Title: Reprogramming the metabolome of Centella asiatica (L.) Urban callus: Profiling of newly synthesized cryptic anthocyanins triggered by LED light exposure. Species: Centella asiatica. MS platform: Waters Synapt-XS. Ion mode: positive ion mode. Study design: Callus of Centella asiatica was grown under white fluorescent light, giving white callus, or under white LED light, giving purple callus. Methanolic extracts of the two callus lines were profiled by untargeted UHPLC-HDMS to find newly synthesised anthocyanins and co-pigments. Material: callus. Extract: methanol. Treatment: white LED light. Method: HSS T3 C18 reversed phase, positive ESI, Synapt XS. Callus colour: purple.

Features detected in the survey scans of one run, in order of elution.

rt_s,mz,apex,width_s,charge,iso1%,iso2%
832,280.120,3.5e2,5,-,-,-
832,295.251,5.0e2,3,1,29,-
832,224.146,3.4e2,2,-,-,-
832,337.262,2.9e2,3,-,-,-
832,277.238,2.4e2,2,-,-,-
832,351.242,2.1e2,2,-,-,-
832,230.160,2.1e2,7,-,-,-
833,301.096,2.1e2,8,-,-,-
833,267.294,1.9e2,4,-,-,-
833,280.123,3.2e2,4,-,-,-
833,170.109,2.2e2,2,-,-,-
833,709.546,2.2e2,8,1,39,-
833,576.564,2.0e2,3,-,-,-
834,166.116,3.4e2,4,-,-,-
835,199.197,3.1e2,4,-,-,-
835,342.131,2.7e2,7,-,-,-
835,283.291,2.4e2,7,-,-,-
835,337.267,2.1e2,2,-,-,-
835,575.554,5.0e2,26,-,-,-
835,174.142,3.5e2,4,-,-,-
835,207.144,2.4e2,4,-,-,-
835,281.269,2.2e2,10,-,-,-
836,242.303,2.8e2,3,-,-,-
836,354.311,4.9e2,2,-,-,-
836,709.543,2.3e2,7,-,-,-
836,199.200,2.0e2,2,-,-,-
837,337.263,2.2e2,6,-,-,-
837,281.275,1.8e2,2,-,-,-
837,576.556,2.8e2,5,-,-,-
837,248.192,4.3e2,13,-,-,-
837,280.119,3.1e2,3,-,-,-
837,335.249,2.4e2,2,-,-,-
837,267.291,2.2e2,5,-,-,-
838,575.559,4.9e2,3,-,-,-
838,288.277,4.1e2,2,-,-,-
838,174.145,2.8e2,7,-,-,-
838,297.268,2.6e2,7,-,-,-
838,242.145,3.9e2,2,-,-,-
838,224.149,3.1e2,20,-,-,-
839,207.141,1.8e2,5,-,-,-
839,283.290,2.2e2,3,-,-,-
840,170.112,3.0e2,9,-,-,-
840,225.155,2.8e2,16,-,-,-
840,709.533,2.5e2,2,-,-,-
840,281.275,2.0e2,3,-,-,-
840,242.142,4.0e2,6,-,-,-
840,242.307,2.3e2,3,-,-,-
840,435.398,1.8e2,2,-,-,-
840,335.244,4.8e2,2,-,-,-
840,280.125,2.6e2,2,-,-,-
840,295.252,2.2e2,4,-,-,-
840,687.561,1.9e2,1,-,-,-
841,335.249,5.1e2,3,1,30,-
841,248.189,3.8e2,2,-,-,-
841,359.272,5.3e2,17,-,-,-
841,280.121,3.2e2,2,-,-,-
841,230.160,2.3e2,2,-,-,-
841,199.195,2.0e2,3,-,-,-
842,319.253,2.8e2,5,-,-,-
842,297.272,2.7e2,2,-,-,-
842,281.276,2.0e2,1,-,-,-
842,267.292,2.6e2,3,-,-,-
842,249.205,3.9e2,2,-,-,-
842,576.558,2.7e2,7,-,-,-
842,319.245,2.0e2,2,-,-,-
842,227.221,2.6e2,3,-,-,-
842,709.523,2.2e2,2,-,-,-
843,337.269,2.1e2,1,-,-,-
843,207.147,1.9e2,2,-,-,-
843,225.155,1.9e2,3,-,-,-
843,230.163,2.6e2,4,-,-,-
843,297.268,2.2e2,2,-,-,-
843,351.240,1.8e2,1,-,-,-
843,354.316,5.6e2,13,-,-,-
843,280.121,3.0e2,7,-,-,-
843,158.168,2.3e2,1,-,-,-
844,337.262,2.6e2,2,-,-,-
844,319.249,2.6e2,7,-,-,-
844,199.199,2.2e2,5,-,-,-
844,342.132,2.9e2,9,-,-,-
844,284.352,1.9e2,2,-,-,-
844,435.393,1.8e2,4,-,-,-
844,267.293,2.9e2,4,-,-,-
844,242.306,3.1e2,6,-,-,-
845,224.149,3.0e2,6,-,-,-
845,687.553,1.9e2,1,-,-,-
845,174.144,3.2e2,16,-,-,-
845,199.192,2.0e2,4,-,-,-
845,351.241,1.8e2,1,-,-,-
846,281.272,2.2e2,2,-,-,-
846,194.136,1.8e2,2,-,-,-
846,225.152,2.5e2,2,-,-,-
846,576.542,1.8e2,1,-,-,-
846,709.541,3.6e2,6,-,-,-
847,612.434,2.2e2,2,-,-,-
847,333.227,2.4e2,3,-,-,-
847,297.268,2.9e2,13,-,-,-
848,656.455,2.2e2,3,1,53,-
848,293.237,3.7e2,2,-,-,-
848,709.533,3.3e2,3,-,-,-
